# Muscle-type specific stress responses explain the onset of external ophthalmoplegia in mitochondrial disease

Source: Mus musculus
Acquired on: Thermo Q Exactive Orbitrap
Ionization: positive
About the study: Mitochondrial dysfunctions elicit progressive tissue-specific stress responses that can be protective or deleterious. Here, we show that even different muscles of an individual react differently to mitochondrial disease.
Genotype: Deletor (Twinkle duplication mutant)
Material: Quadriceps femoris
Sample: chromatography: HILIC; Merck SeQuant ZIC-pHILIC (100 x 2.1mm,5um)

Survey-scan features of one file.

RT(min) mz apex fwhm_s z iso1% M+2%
0.06 83.060 3.5e6 7 - - -
0.08 74.096 3.1e7 9 - - -
0.12 62.982 7.5e6 7 - - -
0.16 64.016 3.3e6 7 - - -
0.20 62.982 6.2e6 5 - - -
0.24 62.982 7.1e6 11 - - -
0.42 128.954 3.1e7 13 - - -
0.42 64.016 4.1e6 19 - - -
0.50 83.060 3.6e6 4 - - -
0.56 62.982 8.8e6 14 - - -
0.58 83.060 4.2e6 6 - - -
0.60 62.982 7.2e6 6 - - -
0.64 64.016 4.4e6 5 - - -
0.68 128.954 3.3e7 15 - - -
0.70 62.982 9.2e6 8 - - -
0.70 64.016 5.4e6 11 - - -
0.78 62.982 9.0e6 12 - - -
0.82 74.096 4.8e6 17 - - -
0.86 64.016 6.3e6 9 - - -
0.97 74.097 3.3e6 7 - - -
1.01 62.982 9.6e6 17 - - -
1.01 83.060 3.8e6 5 - - -
1.13 62.982 1.0e7 13 - - -
1.13 74.096 3.6e6 19 - - -
1.15 128.954 4.3e7 28 - - -
1.23 128.954 4.6e7 7 - - -
1.27 83.060 3.8e6 11 - - -
1.29 62.982 9.0e6 5 - - -
1.31 168.946 1.3e7 25 - - -
1.39 62.982 1.1e7 9 - - -
1.39 74.097 3.7e6 5 - - -
1.51 74.096 3.4e6 13 - - -
1.61 128.954 5.1e7 11 - - -
1.61 64.016 7.0e6 12 - - -
1.63 274.910 6.8e6 65 - - -
1.65 168.946 1.3e7 18 1 1 1
1.65 234.918 9.2e6 69 - - -
1.67 62.982 1.1e7 16 - - -
1.78 536.166 3.2e6 9 1 48 31
1.80 300.199 5.6e6 15 2 33 -
1.80 638.337 4.1e6 11 1 33 8
1.80 714.469 3.8e6 11 1 42 10
1.84 384.772 3.2e6 16 2 59 -
1.88 338.342 5.9e7 19 1 23 3
1.88 299.258 4.0e7 14 1 19 2
1.88 316.285 1.6e7 14 1 19 2
1.88 321.240 1.5e7 14 1 18 -
1.88 281.248 5.6e6 14 1 18 -
1.88 301.211 5.5e6 12 1 17 -
1.88 675.676 4.7e6 14 1 52 14
1.88 434.290 3.2e6 14 1 27 -
1.90 271.227 1.1e7 12 1 17 -
1.90 454.292 4.3e6 16 1 30 -
1.90 336.326 3.7e6 19 1 26 13
1.90 381.298 3.5e6 17 1 25 -
1.92 295.227 6.2e6 14 1 21 -
1.92 313.237 5.7e6 12 1 21 -
1.92 330.264 5.4e6 12 1 20 -
1.92 293.209 4.4e6 13 1 16 -
1.92 288.253 3.2e6 15 1 20 -
1.92 416.228 3.1e6 12 1 21 -
1.94 297.243 6.8e6 13 1 21 -
2.00 290.196 3.2e6 13 - - -
2.02 374.254 3.3e6 15 1 18 -
2.04 404.207 5.7e7 15 1 24 3
2.04 387.180 3.1e7 15 1 24 3
2.04 409.162 6.2e6 15 1 24 -
2.04 330.228 3.0e6 13 1 17 -
2.05 128.954 2.1e7 6 - - -
2.07 432.238 4.6e6 15 1 26 -
2.09 316.212 4.3e7 14 1 15 2
2.09 251.128 6.5e6 10 1 16 -
2.09 235.133 5.5e6 14 1 15 -
2.09 218.139 3.4e6 12 - - -
2.09 201.112 3.3e6 10 1 8 -
2.11 163.112 6.0e7 8 1 13 1
2.11 243.183 1.3e7 24 2 29 -
2.11 228.196 9.4e6 15 1 12 -
2.11 268.191 4.0e6 14 1 16 -
2.11 244.227 3.7e6 17 - - -
2.11 233.117 3.5e6 12 1 17 -
2.13 135.081 3.3e6 20 - - -
2.13 204.123 3.1e6 12 - - -
2.15 128.954 2.8e7 6 - - -
2.15 277.141 1.4e7 15 1 13 -
2.15 202.180 3.4e6 14 1 11 -
2.17 251.185 4.7e6 13 1 14 -
2.17 246.170 3.7e6 14 1 16 7
2.21 226.180 7.8e6 9 1 16 -
2.21 83.060 5.6e6 50 - - -
2.21 266.173 5.6e6 10 1 14 -
2.23 244.191 1.4e7 8 1 14 -
2.23 484.231 4.2e6 12 1 25 -
2.23 432.280 3.6e6 10 1 21 -
2.25 290.269 2.5e7 14 1 17 2
2.25 274.201 1.3e7 12 1 14 -
2.25 207.138 7.8e6 13 1 13 -
2.27 388.254 5.6e6 10 1 18 -
2.31 344.228 8.1e6 10 1 15 -
2.31 420.259 5.2e6 13 1 28 -
